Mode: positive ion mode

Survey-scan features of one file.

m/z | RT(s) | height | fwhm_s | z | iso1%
758.703 | 289 | 4.7e1 | 3 | - | -
186.967 | 289 | 2.0e1 | 5 | - | -
110.021 | 289 | 1.2e1 | 5 | - | -
854.151 | 290 | 4.7e1 | 3 | - | -
1137.555 | 290 | 1.9e1 | 3 | - | -
624.292 | 291 | 4.7e1 | 6 | - | -
823.224 | 291 | 3.0e1 | 3 | - | -
1511.456 | 291 | 4.2e1 | 4 | - | -
399.075 | 291 | 1.1e1 | 4 | - | -
849.242 | 292 | 9.1e0 | 4 | - | -
1543.454 | 292 | 5.5e1 | 4 | - | -
1594.371 | 292 | 4.7e1 | 4 | - | -
785.201 | 292 | 3.5e1 | 5 | - | -
745.848 | 292 | 2.7e1 | 4 | - | -
782.186 | 292 | 1.4e1 | 3 | - | -
1599.382 | 292 | 1.1e1 | 3 | - | -
793.204 | 293 | 5.5e1 | 4 | - | -
1595.343 | 293 | 4.5e1 | 4 | 1 | 98
413.083 | 293 | 3.0e1 | 4 | - | -
782.664 | 293 | 2.9e1 | 3 | - | -
414.079 | 293 | 1.9e1 | 5 | - | -
729.520 | 293 | 1.5e1 | 5 | - | -
790.198 | 293 | 1.4e1 | 2 | - | -
798.179 | 293 | 3.4e1 | 4 | - | -
819.220 | 293 | 1.7e1 | 6 | - | -
827.156 | 294 | 2.4e1 | 5 | - | -
875.210 | 294 | 1.4e1 | 3 | - | -
509.144 | 295 | 4.8e1 | 3 | - | -
625.186 | 295 | 4.7e1 | 4 | - | -
641.201 | 295 | 1.8e1 | 6 | - | -
729.352 | 295 | 1.5e1 | 6 | - | -
158.968 | 296 | 5.4e1 | 14 | - | -
677.215 | 296 | 3.5e1 | 3 | - | -
130.974 | 296 | 3.0e1 | 6 | - | -
596.291 | 296 | 1.8e1 | 7 | - | -
201.016 | 296 | 1.1e1 | 3 | - | -
788.208 | 296 | 1.1e1 | 7 | - | -
207.071 | 296 | 4.8e1 | 4 | - | -
175.154 | 296 | 3.9e1 | 2 | - | -
102.097 | 296 | 2.3e1 | 9 | - | -
595.178 | 297 | 5.8e1 | 8 | - | -
625.196 | 297 | 2.9e1 | 5 | - | -
433.111 | 298 | 2.0e1 | 6 | - | -
307.102 | 298 | 1.0e1 | 3 | - | -
115.969 | 298 | 1.0e1 | 2 | - | -
155.004 | 299 | 2.9e1 | 9 | - | -
730.205 | 299 | 1.1e1 | 6 | - | -
946.317 | 299 | 1.6e1 | 4 | - | -
112.019 | 299 | 1.6e1 | 8 | - | -
177.057 | 300 | 9.1e0 | 3 | - | -
356.134 | 300 | 1.4e1 | 4 | - | -
158.007 | 301 | 1.4e1 | 5 | - | -
189.101 | 301 | 4.2e1 | 4 | - | -
673.205 | 301 | 2.3e1 | 6 | - | -
638.203 | 302 | 4.5e1 | 4 | - | -
493.141 | 302 | 3.6e1 | 3 | - | -
331.092 | 302 | 2.7e1 | 3 | - | -
735.173 | 302 | 1.8e1 | 2 | - | -
158.970 | 302 | 5.5e1 | 6 | - | -
773.201 | 302 | 1.7e1 | 3 | - | -
142.967 | 303 | 9.1e0 | 4 | - | -
201.013 | 303 | 2.1e1 | 6 | - | -
102.096 | 304 | 3.0e1 | 16 | - | -
757.209 | 305 | 1.3e1 | 3 | - | -
509.131 | 305 | 5.5e1 | 3 | - | -
163.067 | 306 | 4.3e1 | 4 | - | -
479.139 | 306 | 3.8e1 | 3 | - | -
145.054 | 306 | 3.7e1 | 3 | - | -
155.005 | 306 | 2.6e1 | 6 | - | -
112.021 | 306 | 2.1e1 | 2 | - | -
351.079 | 306 | 1.5e1 | 5 | - | -
103.046 | 306 | 1.4e1 | 3 | - | -
839.069 | 307 | 2.0e1 | 3 | - | -
111.023 | 307 | 3.6e1 | 23 | - | -
110.025 | 307 | 1.4e1 | 14 | - | -
744.199 | 308 | 3.6e1 | 4 | - | -
838.745 | 308 | 3.0e1 | 4 | - | -
201.020 | 308 | 1.6e1 | 3 | - | -
393.221 | 308 | 3.2e1 | 4 | - | -
657.210 | 309 | 1.0e1 | 3 | - | -
128.957 | 309 | 3.7e1 | 15 | - | -
130.970 | 309 | 2.8e1 | 11 | - | -
111.986 | 309 | 1.9e1 | 5 | - | -
619.259 | 311 | 1.8e1 | 3 | - | -
451.147 | 311 | 1.7e1 | 3 | - | -
115.968 | 311 | 1.3e1 | 7 | - | -
113.970 | 312 | 5.2e1 | 27 | - | -
315.244 | 312 | 3.0e1 | 4 | - | -
477.290 | 312 | 4.7e1 | 3 | - | -
520.198 | 312 | 3.3e1 | 4 | - | -
655.207 | 313 | 4.0e1 | 6 | - | -
110.021 | 313 | 1.2e1 | 4 | - | -
543.199 | 313 | 1.1e1 | 4 | - | -
786.225 | 313 | 2.3e1 | 3 | - | -
111.991 | 313 | 1.4e1 | 3 | - | -
551.240 | 314 | 1.7e1 | 5 | - | -
158.970 | 314 | 4.9e1 | 5 | - | -
105.039 | 315 | 2.6e1 | 3 | - | -
371.217 | 315 | 9.1e0 | 4 | - | -
155.008 | 315 | 2.1e1 | 5 | - | -
402.172 | 315 | 1.2e1 | 4 | - | -
534.267 | 316 | 2.2e1 | 2 | - | -
538.248 | 316 | 1.7e1 | 4 | - | -
114.975 | 316 | 1.0e1 | 4 | - | -
469.055 | 317 | 2.5e1 | 3 | - | -
1043.206 | 317 | 1.3e1 | 4 | - | -
428.229 | 317 | 9.1e0 | 3 | - | -
592.066 | 317 | 4.6e1 | 5 | - | -
330.084 | 317 | 2.2e1 | 4 | - | -
990.234 | 317 | 1.9e1 | 4 | - | -
332.083 | 317 | 1.8e1 | 4 | - | -
758.216 | 318 | 4.3e1 | 5 | - | -
1477.406 | 318 | 3.6e1 | 4 | 1 | 97
541.141 | 318 | 1.8e1 | 4 | - | -
588.088 | 318 | 4.6e1 | 5 | - | -
829.190 | 318 | 4.5e1 | 7 | - | -
689.241 | 318 | 1.5e1 | 4 | - | -
1040.186 | 319 | 3.4e1 | 5 | - | -
999.243 | 319 | 2.9e1 | 3 | - | -
523.259 | 319 | 1.4e1 | 5 | - | -
591.096 | 319 | 1.2e1 | 5 | - | -
636.053 | 319 | 1.3e1 | 5 | - | -
845.228 | 320 | 5.0e1 | 4 | - | -
846.220 | 321 | 3.0e1 | 4 | - | -
195.146 | 321 | 5.7e1 | 4 | - | -
113.968 | 321 | 4.9e1 | 4 | 1 | 14
130.972 | 321 | 3.4e1 | 13 | - | -
948.805 | 321 | 1.3e1 | 4 | - | -
259.122 | 322 | 8.7e0 | 5 | - | -
715.216 | 322 | 2.2e1 | 4 | - | -
185.993 | 322 | 1.0e1 | 3 | - | -
155.003 | 323 | 2.7e1 | 7 | - | -
186.965 | 323 | 2.3e1 | 6 | - | -
815.203 | 323 | 1.8e1 | 3 | - | -
522.247 | 324 | 1.2e1 | 7 | - | -
111.988 | 324 | 1.4e1 | 8 | - | -
243.098 | 325 | 1.7e1 | 3 | - | -
110.020 | 326 | 1.3e1 | 3 | - | -
102.097 | 326 | 2.5e1 | 15 | - | -
641.208 | 328 | 2.1e1 | 4 | - | -
186.962 | 329 | 2.7e1 | 5 | - | -
331.093 | 330 | 4.9e1 | 3 | - | -
769.214 | 330 | 1.7e1 | 4 | - | -
495.153 | 331 | 3.9e1 | 3 | - | -
747.236 | 331 | 1.6e1 | 4 | - | -
775.197 | 331 | 1.3e1 | 3 | - | -
115.968 | 331 | 1.2e1 | 4 | - | -
1053.261 | 331 | 9.1e0 | 3 | - | -
746.210 | 331 | 4.4e1 | 3 | - | -
759.226 | 331 | 2.8e1 | 4 | - | -
143.965 | 331 | 1.2e1 | 2 | - | -
671.215 | 332 | 5.0e1 | 3 | - | -
755.263 | 332 | 4.2e1 | 4 | - | -
823.236 | 332 | 1.7e1 | 3 | - | -
285.175 | 332 | 2.3e1 | 4 | - | -
641.197 | 332 | 1.5e1 | 5 | - | -
514.148 | 332 | 1.2e1 | 5 | - | -
114.978 | 332 | 9.1e0 | 4 | - | -
128.959 | 334 | 3.1e1 | 4 | - | -
793.217 | 334 | 1.4e1 | 4 | - | -
299.240 | 334 | 1.3e1 | 4 | - | -
127.045 | 334 | 9.3e0 | 5 | - | -
186.964 | 335 | 2.4e1 | 5 | - | -
201.015 | 335 | 2.6e1 | 4 | - | -
112.016 | 335 | 2.1e1 | 3 | - | -
110.020 | 335 | 1.4e1 | 7 | - | -
742.261 | 336 | 1.2e1 | 4 | - | -
100.515 | 336 | 1.4e1 | 4 | - | -
736.281 | 337 | 1.4e1 | 4 | - | -
130.971 | 337 | 3.7e1 | 15 | - | -
155.005 | 337 | 3.1e1 | 10 | - | -
743.251 | 337 | 1.7e1 | 5 | - | -
115.968 | 338 | 1.0e1 | 5 | - | -
112.018 | 339 | 2.0e1 | 7 | - | -
155.009 | 340 | 2.4e1 | 7 | - | -
804.234 | 340 | 1.9e1 | 5 | - | -
637.167 | 341 | 1.5e1 | 4 | - | -
111.025 | 342 | 4.6e1 | 5 | - | -
159.973 | 343 | 1.1e1 | 5 | - | -
145.947 | 343 | 9.1e0 | 8 | - | -
115.965 | 344 | 9.1e0 | 4 | - | -
111.990 | 345 | 1.4e1 | 5 | - | -
201.013 | 345 | 1.9e1 | 12 | - | -
185.992 | 345 | 1.3e1 | 4 | - | -
110.023 | 346 | 1.5e1 | 19 | - | -
1217.378 | 346 | 1.7e1 | 4 | - | -
1051.146 | 347 | 1.2e1 | 5 | - | -
1312.488 | 347 | 9.1e0 | 5 | - | -
128.957 | 348 | 4.1e1 | 39 | - | -
130.975 | 348 | 2.6e1 | 4 | - | -
1050.138 | 349 | 1.9e1 | 4 | - | -
155.005 | 349 | 2.6e1 | 9 | - | -
219.110 | 350 | 3.6e1 | 3 | - | -
755.286 | 350 | 1.0e1 | 3 | - | -
185.991 | 350 | 1.1e1 | 5 | - | -
102.095 | 351 | 2.6e1 | 13 | - | -
925.042 | 351 | 3.6e1 | 5 | - | -
269.086 | 351 | 2.9e1 | 3 | - | -
801.234 | 351 | 1.1e1 | 3 | - | -
1050.894 | 352 | 1.7e1 | 4 | - | -
